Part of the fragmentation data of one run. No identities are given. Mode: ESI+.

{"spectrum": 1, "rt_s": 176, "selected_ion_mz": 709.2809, "peak_list": [[226.1021, 73], [249.0727, 39], [259.0577, 12], [277.0690, 41], [336.1101, 10], [346.0941, 54], [347.0975, 11], [364.1051, 69], [365.1097, 14], [415.1187, 21], [423.1453, 31], [433.1299, 71], [434.1329, 17], [451.1407, 100], [452.1437, 24], [579.2025, 29], [580.2050, 10], [709.2811, 19]]}

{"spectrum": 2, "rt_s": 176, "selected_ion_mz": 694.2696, "peak_list": [[226.1027, 63], [227.1049, 8], [249.0727, 37], [259.0578, 8], [277.0692, 40], [328.0826, 8], [346.0941, 64], [347.0972, 13], [364.1053, 71], [365.1097, 13], [405.1325, 13], [415.1184, 22], [423.1453, 36], [433.1300, 83], [434.1330, 20], [451.1405, 100], [452.1441, 27], [676.2572, 12]]}

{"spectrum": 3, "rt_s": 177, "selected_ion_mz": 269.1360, "peak_list": [[70.0329, 27], [84.0513, 33], [134.0717, 31], [139.0626, 100], [140.0459, 24], [144.0790, 100], [153.9737, 19], [161.0876, 30], [162.0718, 15], [167.0622, 18], [170.0459, 14], [171.9856, 16], [206.0683, 16], [209.0872, 18], [221.1114, 27], [223.0672, 17], [224.1602, 23], [228.0424, 20]]}

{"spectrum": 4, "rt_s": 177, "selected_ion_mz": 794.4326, "peak_list": [[195.0955, 3], [213.1057, 3], [227.0864, 4], [229.1386, 17], [243.1190, 5], [296.1468, 3], [310.1654, 2], [324.1451, 30], [325.1504, 7], [340.1762, 3], [437.2349, 2], [455.2448, 5], [552.3010, 100], [553.3040, 33], [554.3039, 5], [566.2784, 4], [792.1967, 2], [794.4351, 11]]}

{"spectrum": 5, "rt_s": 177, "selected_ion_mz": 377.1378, "peak_list": [[86.0665, 22], [120.0567, 25], [132.0561, 24], [159.0703, 20], [188.0529, 36], [188.1233, 27], [216.1046, 19], [228.0735, 33], [229.0802, 100], [239.0669, 33], [244.0787, 18], [257.0877, 66], [263.1259, 22], [282.0753, 33], [300.0857, 37], [317.1056, 18], [360.1104, 81], [361.1152, 21]]}

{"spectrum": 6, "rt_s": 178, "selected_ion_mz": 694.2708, "peak_list": [[213.1060, 11], [226.1025, 55], [227.1052, 8], [249.0722, 35], [259.0594, 8], [277.0692, 40], [328.0827, 11], [346.0939, 65], [347.0988, 11], [364.1057, 64], [365.1109, 17], [405.1360, 13], [415.1194, 20], [423.1449, 33], [433.1299, 73], [434.1329, 18], [451.1401, 100], [452.1453, 29]]}

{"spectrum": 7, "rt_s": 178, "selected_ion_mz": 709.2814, "peak_list": [[213.1051, 9], [226.1021, 64], [249.0729, 28], [277.0689, 40], [346.0944, 42], [347.0969, 10], [364.1065, 51], [365.1092, 13], [405.1366, 11], [415.1171, 19], [423.1453, 30], [433.1299, 73], [434.1313, 19], [451.1411, 100], [452.1436, 23], [579.2042, 24], [580.2065, 10], [709.2825, 27]]}

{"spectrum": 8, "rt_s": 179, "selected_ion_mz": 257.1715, "peak_list": [[84.0507, 28], [86.0667, 22], [119.9819, 22], [130.0413, 33], [137.9946, 37], [144.0579, 34], [155.0389, 76], [156.0203, 19], [167.0492, 28], [168.0598, 36], [181.0561, 32], [182.0780, 47], [183.0355, 88], [195.0731, 28], [196.0934, 25], [211.0322, 100], [223.0693, 48], [229.0451, 99]]}

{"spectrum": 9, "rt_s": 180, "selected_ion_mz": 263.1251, "peak_list": [[157.0540, 13], [160.0774, 14], [171.0713, 30], [172.0796, 31], [173.0870, 100], [174.0919, 10], [185.0880, 84], [186.0929, 10], [189.0843, 7], [197.0888, 28], [198.0936, 9], [199.1048, 66], [200.1085, 7], [209.0903, 9], [215.1014, 10], [227.1016, 52], [245.1133, 26], [263.1245, 24]]}

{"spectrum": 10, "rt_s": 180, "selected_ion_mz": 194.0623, "peak_list": [[94.0357, 5], [103.0269, 4], [106.0381, 11], [118.0394, 3], [120.0195, 7], [120.0551, 17], [128.0260, 3], [130.0405, 100], [131.0396, 8], [132.0439, 7], [145.0529, 13], [146.0608, 5], [148.0531, 39], [149.0554, 3], [163.0103, 4], [177.0282, 12], [178.0353, 40], [179.0389, 6]]}

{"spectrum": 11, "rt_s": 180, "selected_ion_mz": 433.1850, "peak_list": [[70.0328, 9], [84.0505, 6], [104.0248, 11], [170.0391, 9], [184.0924, 6], [188.0515, 15], [196.0920, 5], [198.1083, 11], [205.0791, 11], [209.1037, 5], [210.1098, 11], [212.0901, 25], [225.1232, 5], [236.0909, 8], [254.1031, 100], [255.1060, 16], [302.1380, 42], [303.1419, 7]]}

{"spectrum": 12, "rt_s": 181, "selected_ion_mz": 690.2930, "peak_list": [[70.0332, 4], [104.0249, 2], [129.0416, 5], [147.0535, 5], [188.0512, 4], [205.0799, 9], [230.0968, 2], [240.0827, 12], [241.0679, 3], [258.0946, 23], [259.0967, 4], [302.1383, 100], [303.1419, 22], [304.1436, 2], [371.1296, 2], [389.1409, 4], [433.1848, 12], [434.1878, 4]]}

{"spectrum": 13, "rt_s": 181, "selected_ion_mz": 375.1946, "peak_list": [[70.0337, 3], [84.0502, 2], [86.0668, 18], [118.0398, 3], [120.0545, 4], [128.0822, 4], [132.0571, 4], [143.0947, 29], [144.0580, 5], [146.0373, 31], [147.0405, 3], [159.0700, 18], [170.0390, 3], [188.0514, 100], [189.0549, 12], [205.0789, 10], [229.1385, 2], [263.1253, 5]]}

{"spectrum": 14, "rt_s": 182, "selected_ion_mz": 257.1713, "peak_list": [[86.0669, 100], [88.0099, 18], [135.0680, 13], [148.0752, 16], [165.1176, 38], [167.0544, 25], [168.0602, 17], [177.1180, 23], [182.0767, 22], [183.0348, 18], [191.1335, 23], [193.1144, 11], [210.0735, 28], [211.0321, 32], [219.1327, 22], [229.0459, 40], [255.0809, 17], [255.1553, 14]]}

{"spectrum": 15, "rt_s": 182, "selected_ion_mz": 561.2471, "peak_list": [[70.0333, 11], [84.0508, 10], [86.0668, 16], [116.0433, 9], [120.0546, 15], [129.0766, 14], [167.0609, 25], [175.0989, 8], [184.0865, 16], [188.0517, 17], [205.0798, 19], [213.1061, 8], [214.0830, 15], [232.0963, 17], [235.0900, 8], [242.0774, 8], [302.1386, 100], [303.1405, 21]]}

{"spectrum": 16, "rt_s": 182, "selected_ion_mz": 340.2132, "peak_list": [[84.0509, 69], [86.0669, 20], [98.0681, 49], [100.0841, 10], [116.0449, 23], [120.0540, 14], [128.0455, 24], [128.0823, 29], [132.0571, 9], [140.1178, 12], [146.0039, 12], [164.0862, 13], [169.1488, 100], [174.0464, 13], [195.0941, 9], [197.1461, 52], [221.0403, 19], [229.1373, 12]]}

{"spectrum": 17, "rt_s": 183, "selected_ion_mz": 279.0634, "peak_list": [[167.0393, 1], [180.0601, 1], [185.0499, 1], [205.0583, 16], [206.0662, 63], [207.0716, 16], [208.0749, 2], [223.0700, 1], [233.0557, 8], [234.0605, 1], [235.0708, 9], [236.0742, 1], [261.0523, 2], [279.0636, 100]]}

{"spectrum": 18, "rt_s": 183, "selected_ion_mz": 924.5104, "peak_list": [[169.1130, 22], [197.1102, 22], [310.2029, 47], [326.1616, 11], [409.2747, 25], [476.2831, 25], [504.2795, 44], [505.2830, 16], [522.2865, 10], [599.3397, 64], [600.3438, 24], [617.3658, 16], [635.3762, 18], [636.3766, 9], [716.4372, 11], [734.4485, 27], [735.4518, 13], [924.5093, 100]]}

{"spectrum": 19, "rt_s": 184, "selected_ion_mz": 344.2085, "peak_list": [[84.0507, 11], [86.0661, 8], [120.0553, 10], [128.0830, 32], [130.0404, 8], [167.0393, 57], [185.0517, 100], [185.1077, 6], [186.0563, 12], [195.0370, 30], [196.0417, 7], [213.0492, 32], [213.0853, 7], [214.1039, 7], [243.0997, 11], [296.0862, 7], [300.1193, 7], [327.0894, 7]]}

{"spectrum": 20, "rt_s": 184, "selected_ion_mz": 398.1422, "peak_list": [[84.0511, 4], [86.0667, 3], [120.0544, 2], [128.0822, 9], [182.0298, 100], [183.0324, 8], [184.0279, 5], [205.1152, 8], [222.0965, 2], [222.1420, 3], [231.0552, 8], [248.0823, 23], [249.0844, 4], [257.1717, 3], [266.0932, 74], [267.0959, 10], [268.0917, 3], [398.1423, 6]]}

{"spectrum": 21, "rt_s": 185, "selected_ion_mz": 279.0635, "peak_list": [[86.0677, 3], [110.0449, 3], [118.0394, 2], [120.0554, 4], [130.0400, 3], [131.9872, 7], [144.0571, 4], [147.0674, 4], [167.0392, 4], [173.0894, 2], [185.0882, 3], [205.0578, 18], [206.0660, 71], [207.0718, 17], [233.0546, 6], [234.0604, 3], [235.0701, 13], [279.0638, 100]]}

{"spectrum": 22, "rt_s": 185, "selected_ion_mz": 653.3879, "peak_list": [[70.0338, 8], [169.1131, 77], [170.1164, 10], [197.1104, 62], [198.1138, 11], [199.0896, 13], [209.0747, 16], [227.0868, 13], [231.1543, 10], [243.0740, 9], [308.1510, 9], [326.1604, 9], [328.2128, 100], [329.2154, 21], [331.0717, 12], [476.2838, 14], [504.2778, 12], [653.3866, 17]]}

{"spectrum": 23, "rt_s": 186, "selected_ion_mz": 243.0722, "peak_list": [[103.0264, 7], [118.0386, 4], [130.0405, 9], [145.0529, 21], [146.0554, 2], [157.0428, 5], [170.0504, 31], [171.0539, 2], [172.0663, 100], [173.0694, 9], [190.0778, 3], [197.0623, 2], [198.0478, 93], [199.0502, 10], [200.0630, 9], [216.0599, 46], [217.0623, 5], [243.0722, 43]]}

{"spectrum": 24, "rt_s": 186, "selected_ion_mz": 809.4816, "peak_list": [[169.1132, 58], [197.1101, 51], [288.1800, 14], [310.2022, 80], [311.2026, 13], [326.1603, 15], [409.2740, 37], [476.2830, 29], [484.3087, 90], [485.3121, 28], [504.2781, 52], [505.2805, 19], [522.2872, 13], [617.3649, 23], [635.3744, 19], [716.4340, 14], [734.4465, 21], [809.4805, 100]]}

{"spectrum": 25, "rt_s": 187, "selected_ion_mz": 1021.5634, "peak_list": [[169.1117, 7], [197.1103, 11], [227.0865, 15], [310.2021, 16], [324.1449, 10], [393.2432, 7], [395.2222, 6], [409.2752, 10], [423.2191, 23], [599.3393, 44], [600.3405, 11], [619.3444, 7], [732.4316, 9], [795.4688, 12], [796.4661, 6], [831.5028, 15], [832.5004, 8], [1021.5634, 100]]}

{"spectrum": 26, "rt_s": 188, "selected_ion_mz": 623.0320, "peak_list": [[269.9255, 4], [289.9300, 7], [331.9428, 8], [351.9485, 5], [353.9472, 5], [393.9637, 20], [413.9711, 11], [415.9670, 11], [455.9838, 16], [457.9737, 4], [475.9884, 16], [477.9837, 32], [540.0035, 85], [541.0052, 8], [558.0154, 30], [623.0316, 100]]}

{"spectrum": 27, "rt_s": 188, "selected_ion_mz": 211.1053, "peak_list": [[84.9312, 5], [86.0650, 5], [91.0254, 7], [121.0779, 6], [122.0360, 7], [128.0325, 5], [130.0422, 6], [137.0481, 8], [138.1077, 5], [154.0467, 9], [163.1036, 5], [164.0853, 9], [169.0559, 14], [181.0598, 11], [182.0639, 100], [183.0710, 8], [185.0524, 12], [211.1048, 47]]}

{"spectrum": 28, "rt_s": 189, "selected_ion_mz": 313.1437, "peak_list": [[181.0690, 23], [182.0752, 15], [184.0925, 33], [194.0792, 15], [195.0853, 19], [196.0938, 98], [197.0988, 15], [198.1090, 43], [208.0953, 59], [209.0995, 29], [210.1080, 27], [212.0901, 45], [221.0672, 41], [224.1143, 22], [225.1223, 81], [236.0914, 96], [254.1036, 100], [283.1304, 17]]}

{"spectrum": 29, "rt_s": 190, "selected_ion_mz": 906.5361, "peak_list": [[169.1135, 17], [197.1096, 18], [227.0867, 30], [310.2014, 21], [324.1452, 20], [393.2421, 9], [395.2221, 12], [409.2740, 15], [423.2173, 43], [424.2203, 10], [484.3091, 49], [485.3101, 15], [506.3318, 9], [619.3465, 11], [680.4343, 18], [732.4314, 11], [831.5018, 13], [906.5352, 100]]}

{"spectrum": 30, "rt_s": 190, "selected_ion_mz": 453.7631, "peak_list": [[70.0323, 15], [72.0493, 21], [86.0678, 21], [126.0667, 43], [169.1138, 79], [175.0884, 39], [197.1104, 55], [199.0897, 29], [227.0868, 100], [280.1906, 16], [298.2016, 15], [307.1035, 17], [310.1997, 15], [324.1450, 34], [393.2410, 20], [395.2214, 27], [423.2176, 87], [424.2200, 22]]}

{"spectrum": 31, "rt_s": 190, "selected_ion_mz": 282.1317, "peak_list": [[117.0425, 5], [120.0568, 4], [130.0407, 8], [133.0146, 4], [134.0739, 17], [143.0464, 5], [144.0580, 100], [145.0605, 12], [148.0895, 5], [163.0290, 12], [165.0450, 4], [195.0773, 4], [207.0741, 4], [207.1314, 4], [223.0699, 7], [234.0867, 4], [242.1020, 8], [280.0691, 4]]}

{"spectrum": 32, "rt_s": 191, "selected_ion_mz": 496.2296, "peak_list": [[70.0333, 19], [86.0665, 46], [129.0776, 24], [132.0778, 46], [134.0204, 29], [155.0602, 16], [157.0748, 20], [173.0516, 12], [175.0698, 19], [191.0478, 12], [207.0454, 16], [226.1019, 37], [229.1387, 19], [231.1538, 12], [288.1073, 100], [289.1121, 15], [432.1676, 15], [460.1648, 17]]}

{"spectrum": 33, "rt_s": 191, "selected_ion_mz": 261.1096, "peak_list": [[115.0277, 11], [118.0389, 10], [129.0482, 16], [132.0567, 32], [144.0578, 70], [146.0737, 44], [147.0756, 10], [156.0583, 43], [158.0739, 16], [160.0541, 45], [173.0875, 43], [184.0559, 100], [185.0629, 12], [185.0878, 15], [202.0681, 46], [215.0635, 18], [215.1042, 11], [246.0795, 17]]}

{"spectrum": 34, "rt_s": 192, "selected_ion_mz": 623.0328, "peak_list": [[311.9348, 4], [331.9437, 5], [351.9493, 6], [353.9480, 5], [393.9627, 15], [413.9705, 9], [415.9655, 11], [455.9816, 12], [457.9807, 4], [475.9880, 14], [477.9846, 32], [478.9856, 4], [540.0043, 82], [541.0046, 8], [558.0154, 25], [623.0322, 100]]}

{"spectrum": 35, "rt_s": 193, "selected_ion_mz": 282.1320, "peak_list": [[133.9985, 12], [144.0570, 11], [151.0262, 6], [152.0119, 25], [152.0486, 9], [163.0290, 100], [164.0306, 7], [177.0459, 21], [181.0403, 18], [186.0358, 87], [187.0387, 15], [195.0724, 6], [200.0506, 20], [201.0589, 35], [219.0962, 22], [223.0718, 8], [234.0881, 9], [280.0478, 8]]}

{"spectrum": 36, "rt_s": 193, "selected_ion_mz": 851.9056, "peak_list": [[156.0545, 19], [199.0887, 25], [215.1233, 36], [227.0862, 49], [243.1187, 19], [253.1155, 78], [324.1538, 20], [340.1796, 31], [455.2110, 28], [565.3057, 13], [701.3390, 15], [730.8392, 100], [731.3444, 94], [731.8398, 39], [732.3418, 15], [850.3232, 17], [850.3981, 17], [851.9016, 29]]}

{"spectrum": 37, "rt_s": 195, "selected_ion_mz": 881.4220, "peak_list": [[70.0329, 3], [110.0442, 3], [115.0597, 3], [129.0759, 6], [148.0353, 3], [186.0897, 3], [187.0877, 4], [215.1176, 4], [229.1340, 3], [262.0906, 3], [334.1236, 3], [403.1841, 4], [878.3386, 3], [878.3856, 4], [879.3478, 3], [879.3900, 4], [879.4334, 4], [881.4215, 100]]}

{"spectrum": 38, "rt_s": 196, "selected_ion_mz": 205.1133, "peak_list": [[103.0269, 23], [104.0251, 5], [105.0437, 14], [117.0367, 5], [130.0412, 35], [131.0453, 8], [132.0562, 19], [134.0364, 7], [144.0221, 6], [144.0446, 10], [146.0370, 5], [148.0883, 5], [157.0550, 100], [158.0572, 28], [159.0705, 77], [160.0742, 9], [175.0659, 21], [203.0452, 5]]}

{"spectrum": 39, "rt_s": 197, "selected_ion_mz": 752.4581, "peak_list": [[169.1122, 21], [183.1303, 15], [197.1102, 31], [211.1258, 12], [213.0693, 27], [296.1866, 21], [312.1438, 12], [326.1613, 26], [326.1955, 19], [409.2033, 28], [423.2144, 16], [427.2843, 29], [494.2947, 24], [508.2745, 13], [522.2906, 32], [621.3593, 34], [639.3737, 12], [752.4570, 100]]}

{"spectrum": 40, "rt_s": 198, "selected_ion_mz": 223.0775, "peak_list": [[82.0352, 2], [94.0359, 2], [95.0422, 3], [110.0345, 5], [111.0289, 5], [120.0533, 3], [134.0339, 2], [134.0735, 2], [138.0315, 10], [148.0879, 5], [154.0406, 2], [155.0510, 5], [166.0637, 2], [169.0525, 2], [181.0596, 4], [182.0646, 100], [183.0694, 8], [195.0728, 2]]}

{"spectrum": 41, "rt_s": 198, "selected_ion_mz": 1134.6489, "peak_list": [[109.0024, 11], [127.0131, 13], [310.2026, 20], [325.1114, 12], [340.1745, 11], [409.2739, 15], [508.3063, 16], [536.3068, 37], [599.3428, 37], [600.3320, 15], [600.3713, 9], [732.4470, 15], [795.4605, 10], [845.5147, 12], [944.5822, 13], [1131.5177, 12], [1132.5219, 10], [1134.6580, 100]]}

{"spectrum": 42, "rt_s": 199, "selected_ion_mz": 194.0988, "peak_list": [[80.0191, 8], [92.0197, 17], [93.0277, 7], [94.0367, 49], [107.0213, 12], [110.0331, 9], [118.0400, 10], [121.0405, 7], [123.0658, 7], [131.0441, 9], [132.0572, 11], [134.0703, 18], [135.0163, 9], [138.0319, 100], [146.0729, 8], [148.0902, 25], [149.0867, 8], [194.0992, 32]]}

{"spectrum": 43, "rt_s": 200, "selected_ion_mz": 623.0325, "peak_list": [[167.0606, 10], [184.0885, 8], [232.0945, 5], [289.9303, 7], [331.9454, 9], [333.9379, 5], [351.9524, 7], [393.9654, 22], [413.9698, 10], [415.9658, 14], [455.9822, 15], [457.9773, 6], [475.9899, 16], [477.9865, 42], [540.0030, 90], [541.0053, 8], [558.0145, 30], [623.0325, 100]]}

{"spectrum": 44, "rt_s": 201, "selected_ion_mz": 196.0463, "peak_list": [[94.0120, 2], [121.0253, 47], [122.0316, 6], [123.0404, 10], [133.0116, 2], [135.0392, 2], [138.9955, 4], [148.0391, 100], [149.0436, 7], [149.0834, 3], [150.0504, 2], [154.0198, 2], [163.9939, 7], [164.9998, 2], [166.0518, 8], [179.0195, 3], [181.0218, 16], [196.0469, 38]]}

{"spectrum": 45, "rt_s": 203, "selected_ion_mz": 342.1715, "peak_list": [[130.0406, 17], [144.0575, 15], [145.0533, 12], [146.0377, 10], [156.0587, 70], [157.0579, 11], [168.0604, 33], [169.0554, 40], [171.0712, 8], [183.0729, 38], [185.0881, 14], [188.0509, 24], [203.0631, 12], [215.0648, 100], [216.0666, 9], [229.0813, 28], [297.1469, 10], [314.1736, 19]]}

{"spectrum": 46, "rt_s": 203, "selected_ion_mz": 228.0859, "peak_list": [[103.0270, 2], [115.0280, 12], [117.0420, 3], [129.0451, 2], [141.0456, 2], [155.0626, 4], [156.0585, 3], [165.0485, 41], [166.0521, 5], [167.0527, 22], [168.0593, 10], [180.0608, 32], [181.0670, 10], [182.0766, 100], [183.0786, 9], [184.0851, 3], [186.0707, 4], [228.0860, 12]]}

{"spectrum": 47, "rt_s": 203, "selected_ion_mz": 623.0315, "peak_list": [[269.9257, 4], [289.9290, 6], [331.9447, 9], [333.9402, 5], [351.9516, 6], [393.9629, 16], [413.9709, 11], [415.9668, 12], [455.9824, 13], [457.9795, 6], [475.9890, 18], [477.9850, 30], [540.0038, 85], [541.0057, 11], [558.0144, 24], [623.0311, 100]]}

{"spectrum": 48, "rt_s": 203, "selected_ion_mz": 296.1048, "peak_list": [[99.0159, 4], [148.0396, 14], [149.0466, 13], [179.0189, 11], [181.0260, 4], [194.0308, 13], [195.0384, 22], [196.0461, 50], [197.0470, 4], [200.0745, 6], [219.0528, 4], [231.0536, 7], [233.0566, 4], [248.0814, 100], [249.0837, 13], [250.0789, 6], [276.0775, 29], [277.0801, 4]]}

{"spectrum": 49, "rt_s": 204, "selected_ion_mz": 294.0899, "peak_list": [[99.0163, 6], [148.0391, 15], [149.0469, 13], [179.0190, 11], [181.0304, 4], [194.0308, 10], [195.0385, 19], [196.0464, 50], [197.0493, 4], [200.0751, 6], [218.0327, 4], [219.0526, 4], [231.0536, 8], [233.0574, 5], [248.0817, 100], [249.0850, 13], [276.0781, 30], [277.0811, 4]]}

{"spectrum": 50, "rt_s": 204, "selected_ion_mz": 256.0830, "peak_list": [[91.0248, 13], [105.0436, 18], [115.0275, 19], [130.0411, 11], [138.0308, 13], [154.0412, 11], [165.0484, 59], [167.0516, 45], [168.0622, 13], [180.0627, 37], [181.0597, 54], [182.0764, 100], [183.0372, 12], [183.0782, 14], [198.1138, 11], [210.0734, 54], [210.2045, 16], [228.0848, 26]]}

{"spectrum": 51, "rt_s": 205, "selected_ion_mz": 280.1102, "peak_list": [[121.0269, 3], [147.0656, 5], [148.0391, 22], [149.0444, 4], [154.0216, 4], [166.0499, 4], [167.0445, 3], [196.0466, 100], [197.0480, 7], [198.0427, 6], [205.0588, 4], [208.0502, 7], [219.0515, 4], [233.1480, 7], [235.0706, 10], [245.0705, 5], [261.0483, 4], [262.0988, 5]]}

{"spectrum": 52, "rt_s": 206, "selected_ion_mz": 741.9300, "peak_list": [[86.0672, 4], [116.0437, 4], [169.1128, 4], [197.1106, 7], [213.1057, 100], [214.1100, 13], [261.1299, 4], [308.1858, 5], [407.2593, 6], [411.2180, 8], [504.3145, 7], [506.2953, 10], [507.2970, 4], [603.3853, 12], [604.3915, 4], [718.4155, 8], [739.2918, 7], [740.2964, 4]]}

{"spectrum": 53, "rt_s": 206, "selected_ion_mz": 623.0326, "peak_list": [[287.9370, 4], [289.9305, 6], [331.9436, 8], [351.9519, 6], [393.9617, 18], [408.1499, 7], [413.9705, 8], [415.9684, 10], [455.9823, 14], [475.9889, 15], [477.9857, 32], [540.0043, 79], [541.0112, 8], [558.0176, 25], [623.0318, 100]]}

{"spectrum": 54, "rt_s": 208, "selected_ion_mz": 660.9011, "peak_list": [[70.0337, 3], [116.0446, 4], [169.1136, 5], [197.1099, 6], [213.1064, 100], [214.1091, 12], [294.1717, 3], [308.1855, 12], [407.2604, 6], [411.2161, 4], [478.3019, 3], [488.2849, 5], [504.3170, 12], [505.3188, 3], [506.2957, 13], [507.2963, 4], [603.3861, 13], [604.3911, 5]]}

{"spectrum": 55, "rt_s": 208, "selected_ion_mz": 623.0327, "peak_list": [[289.9322, 5], [329.9498, 4], [331.9435, 8], [351.9523, 7], [393.9625, 13], [413.9706, 12], [415.9648, 10], [416.9518, 4], [455.9837, 15], [457.9803, 4], [475.9908, 18], [477.9847, 28], [540.0034, 78], [541.0067, 8], [558.0164, 24], [623.0314, 100]]}

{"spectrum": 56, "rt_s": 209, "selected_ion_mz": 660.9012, "peak_list": [[70.0331, 6], [116.0443, 6], [169.1127, 6], [197.1093, 7], [213.1062, 100], [214.1094, 15], [294.1704, 4], [308.1869, 11], [405.2422, 3], [407.2584, 8], [411.2182, 4], [476.3186, 4], [504.3164, 14], [505.3167, 3], [506.2954, 11], [507.3006, 3], [603.3842, 11], [604.3892, 5]]}

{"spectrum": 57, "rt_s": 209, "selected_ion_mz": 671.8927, "peak_list": [[70.0336, 5], [116.0450, 5], [169.1122, 19], [197.1100, 15], [213.1067, 100], [214.1090, 9], [294.1700, 8], [308.1850, 9], [379.2662, 6], [407.2586, 10], [504.3190, 11], [506.2936, 7], [603.3832, 12], [604.3928, 4], [622.3589, 19], [622.8594, 17], [623.3583, 8], [671.8931, 7]]}

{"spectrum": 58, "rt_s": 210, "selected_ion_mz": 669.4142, "peak_list": [[70.0330, 12], [116.0446, 8], [169.1131, 18], [183.1301, 6], [197.1094, 20], [213.1069, 100], [214.1086, 12], [294.1710, 8], [308.1878, 13], [407.2586, 10], [411.2191, 6], [504.3131, 8], [506.2906, 11], [603.3839, 8], [604.3908, 5], [622.3562, 24], [622.8607, 9], [667.3051, 5]]}

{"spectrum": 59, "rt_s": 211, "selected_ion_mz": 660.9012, "peak_list": [[70.0340, 6], [86.0671, 4], [116.0452, 7], [169.1140, 8], [171.0918, 5], [197.1097, 10], [213.1061, 100], [214.1098, 12], [294.1691, 5], [308.1869, 10], [379.2619, 4], [407.2555, 7], [411.2165, 4], [504.3132, 13], [505.3258, 5], [506.2970, 11], [575.3903, 4], [603.3892, 12]]}

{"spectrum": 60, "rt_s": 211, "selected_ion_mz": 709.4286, "peak_list": [[70.0334, 4], [120.0566, 4], [197.1100, 4], [199.0905, 5], [209.0730, 4], [213.1063, 100], [214.1095, 12], [215.1116, 4], [308.1865, 12], [309.1917, 5], [405.2472, 4], [411.2169, 6], [504.3151, 20], [505.3186, 8], [506.2944, 11], [700.4452, 14], [701.4451, 8], [707.1947, 29]]}

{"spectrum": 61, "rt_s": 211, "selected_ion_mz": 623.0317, "peak_list": [[269.9236, 5], [289.9306, 4], [331.9445, 9], [351.9491, 5], [353.9455, 5], [393.9619, 21], [413.9695, 9], [415.9647, 8], [455.9827, 15], [457.9749, 5], [475.9896, 17], [477.9847, 31], [478.9853, 4], [540.0047, 83], [541.0038, 9], [558.0156, 27], [623.0311, 100]]}

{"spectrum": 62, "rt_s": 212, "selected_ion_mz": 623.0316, "peak_list": [[120.0546, 4], [269.9264, 4], [289.9323, 8], [291.9253, 5], [331.9436, 12], [351.9535, 6], [393.9638, 20], [395.9583, 4], [413.9717, 16], [415.9654, 14], [455.9827, 15], [457.9748, 5], [475.9919, 24], [477.9848, 33], [540.0044, 90], [541.0043, 10], [558.0154, 32], [623.0314, 100]]}

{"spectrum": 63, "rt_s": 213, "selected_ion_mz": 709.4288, "peak_list": [[86.0670, 5], [116.0447, 10], [183.1310, 5], [195.0917, 6], [213.1065, 100], [214.1093, 13], [230.0817, 6], [308.1872, 12], [504.3182, 17], [505.3236, 5], [506.2958, 11], [602.3625, 6], [700.4445, 14], [701.4399, 5], [706.3104, 5], [707.1824, 5], [707.2296, 6], [707.3407, 7]]}

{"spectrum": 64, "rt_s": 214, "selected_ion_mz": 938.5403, "peak_list": [[197.1110, 18], [213.0701, 15], [272.1626, 11], [296.1850, 16], [300.1587, 22], [310.1276, 16], [381.2068, 12], [409.2024, 38], [410.2059, 7], [427.2852, 42], [428.2879, 8], [508.2733, 27], [509.2753, 10], [639.3727, 100], [640.3741, 37], [641.3772, 10], [807.4487, 12], [938.5405, 60]]}

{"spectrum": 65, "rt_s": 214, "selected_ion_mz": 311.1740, "peak_list": [[84.0515, 22], [121.0386, 17], [123.0182, 100], [124.0200, 13], [137.0354, 83], [147.0572, 22], [149.0368, 24], [162.0436, 11], [165.0340, 100], [166.1023, 18], [177.0380, 21], [177.0716, 63], [178.0810, 12], [195.0095, 11], [195.0464, 22], [207.0739, 18], [221.1005, 33], [263.0677, 57]]}

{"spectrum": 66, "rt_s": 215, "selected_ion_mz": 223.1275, "peak_list": [[108.0531, 4], [118.0413, 4], [121.0506, 33], [122.0577, 15], [134.0603, 15], [135.0682, 38], [136.0723, 5], [149.0832, 7], [161.0385, 4], [163.0649, 42], [163.1015, 8], [177.1186, 34], [178.1243, 10], [181.0776, 100], [182.0796, 5], [205.1163, 12], [208.1030, 5], [223.1274, 25]]}

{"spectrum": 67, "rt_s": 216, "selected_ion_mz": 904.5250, "peak_list": [[169.1116, 8], [197.1081, 5], [213.1071, 100], [214.1104, 9], [308.1856, 5], [325.1764, 6], [396.2505, 9], [411.2172, 13], [424.2483, 41], [425.2519, 7], [504.3151, 7], [506.3011, 5], [521.3136, 4], [718.4183, 9], [719.4119, 4], [731.4548, 5], [811.4971, 5], [901.4485, 4]]}

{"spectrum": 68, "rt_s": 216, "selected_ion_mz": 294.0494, "peak_list": [[84.0522, 11], [107.0630, 8], [109.0740, 12], [119.0586, 8], [137.0365, 19], [137.0709, 14], [146.0390, 9], [179.0621, 10], [183.0817, 12], [203.0605, 9], [229.0399, 29], [230.0418, 10], [249.0873, 14], [262.0214, 100], [263.0231, 17], [264.0186, 17], [277.0456, 20], [277.1362, 9]]}

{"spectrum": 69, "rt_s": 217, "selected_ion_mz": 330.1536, "peak_list": [[87.9924, 7], [167.0397, 8], [182.0767, 16], [184.0898, 8], [185.0512, 10], [199.1031, 8], [210.0739, 17], [225.0853, 12], [227.1018, 18], [243.1349, 8], [253.0827, 16], [254.0772, 7], [259.1133, 9], [269.0972, 100], [270.1002, 15], [271.0947, 30], [272.1002, 10], [330.1528, 20]]}

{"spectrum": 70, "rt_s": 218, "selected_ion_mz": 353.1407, "peak_list": [[103.0268, 24], [107.0232, 13], [110.0457, 13], [159.0933, 11], [193.1127, 11], [203.0631, 36], [204.0683, 14], [205.0787, 11], [209.0528, 13], [209.1094, 10], [227.0664, 29], [231.1055, 11], [255.0595, 10], [279.1010, 14], [307.1331, 100], [308.1410, 19], [335.1274, 23], [353.1368, 14]]}

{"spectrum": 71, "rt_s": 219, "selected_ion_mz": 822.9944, "peak_list": [[169.1127, 8], [197.1104, 5], [213.1064, 100], [214.1099, 12], [308.1852, 6], [311.1606, 3], [325.1767, 9], [396.2535, 11], [411.2182, 7], [424.2490, 23], [425.2509, 6], [504.3150, 11], [505.3175, 4], [506.2954, 6], [718.4155, 12], [719.4185, 4], [731.4480, 7], [811.5127, 4]]}

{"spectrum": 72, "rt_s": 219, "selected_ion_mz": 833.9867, "peak_list": [[169.1127, 8], [197.1099, 6], [213.1062, 100], [214.1100, 14], [311.1604, 5], [325.1769, 10], [396.2533, 13], [411.2170, 9], [424.2494, 31], [425.2538, 7], [504.3146, 7], [622.3564, 22], [622.8602, 15], [623.3638, 7], [718.4146, 7], [719.4161, 4], [731.4526, 5], [833.9854, 9]]}

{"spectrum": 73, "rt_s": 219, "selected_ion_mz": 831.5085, "peak_list": [[86.0673, 4], [116.0435, 4], [169.1129, 8], [197.1098, 7], [213.1065, 100], [214.1095, 10], [325.1764, 11], [396.2531, 13], [411.2173, 11], [424.2500, 32], [425.2520, 6], [504.3161, 6], [622.3556, 24], [622.8572, 15], [623.3613, 5], [718.4174, 9], [720.4202, 4], [731.4424, 5]]}

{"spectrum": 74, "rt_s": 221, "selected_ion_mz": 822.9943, "peak_list": [[169.1131, 9], [197.1098, 4], [213.1060, 100], [214.1086, 13], [308.1858, 5], [315.1234, 5], [325.1747, 10], [396.2531, 11], [411.2175, 9], [424.2506, 22], [425.2504, 6], [504.3158, 12], [505.3162, 5], [506.2961, 5], [718.4163, 11], [719.4198, 6], [731.4441, 7], [811.5132, 5]]}

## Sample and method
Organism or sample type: Amycolatopsis sp. AA4
Instrument: impact HD
Preparation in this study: Culture on ISP2 agar 4 days, extracted with 50% MeOH/water, freeze-dried and resuspended; UltiMate 3000 UPLC, Kinetex 1.7 um C18 column, Bruker Maxis Impact Q-TOF, ESI positive.
This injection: method: C18 reversed phase, positive ESI, Q-TOF (impact HD); medium: ISP2 agar; strain: AA4; genome: CP024894; extract: 50% methanol in water; time: 4 days
Title: Amycolatopsis sp AA4 - small dataset
Repository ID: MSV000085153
